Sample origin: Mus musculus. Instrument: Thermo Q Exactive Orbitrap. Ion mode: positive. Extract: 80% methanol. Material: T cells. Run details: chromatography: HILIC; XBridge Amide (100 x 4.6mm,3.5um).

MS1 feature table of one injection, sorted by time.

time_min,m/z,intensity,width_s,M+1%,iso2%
12.23,78.0314,1.7e5,70,-,-
12.23,203.0768,1.7e5,43,-,-
12.23,236.9983,1.6e5,21,-,-
12.23,284.9928,1.5e5,46,-,-
12.23,498.9556,1.2e5,33,-,-
12.23,256.9985,1.2e5,46,-,-
12.26,621.9746,5.4e5,43,-,-
12.26,326.0559,4.7e5,66,-,-
12.26,704.9510,4.1e5,43,-,-
12.26,390.9937,4.0e5,56,-,-
12.26,457.9687,2.7e5,61,-,-
12.26,673.9509,2.7e5,10,-,-
12.26,486.9754,2.5e5,20,-,-
12.26,681.9932,2.0e5,36,-,-
12.26,632.9504,2.0e5,23,-,-
12.26,736.9699,2.0e5,38,-,-
12.26,541.9933,1.8e5,31,-,-
12.26,354.0084,1.8e5,59,-,-
12.26,246.0322,1.5e5,66,-,-
12.26,164.0293,1.4e5,72,-,-
12.26,351.0751,1.3e5,25,-,-
12.26,112.0870,1.3e5,44,-,-
12.26,259.0525,1.2e5,13,-,-
12.26,63.1087,1.1e5,26,-,-
12.26,644.9312,1.1e5,26,-,-
12.26,164.9298,1.0e5,16,-,-
12.26,105.0545,8.5e4,18,-,-
12.26,68.9955,8.2e4,16,-,-
12.29,106.0393,3.9e5,57,-,-
12.29,472.9966,2.9e5,51,-,-
12.29,104.9982,2.7e5,10,-,-
12.29,714.9535,2.6e5,54,-,-
12.29,148.0229,2.4e5,64,-,-
12.29,486.9895,2.0e5,28,-,-
12.29,682.9694,1.4e5,36,-,-
12.29,78.1068,1.1e5,28,-,-
12.29,78.1060,7.3e4,13,-,-
12.31,351.0188,5.0e5,41,-,-
12.31,433.0285,2.7e5,44,-,-
12.31,210.0501,2.5e5,33,-,-
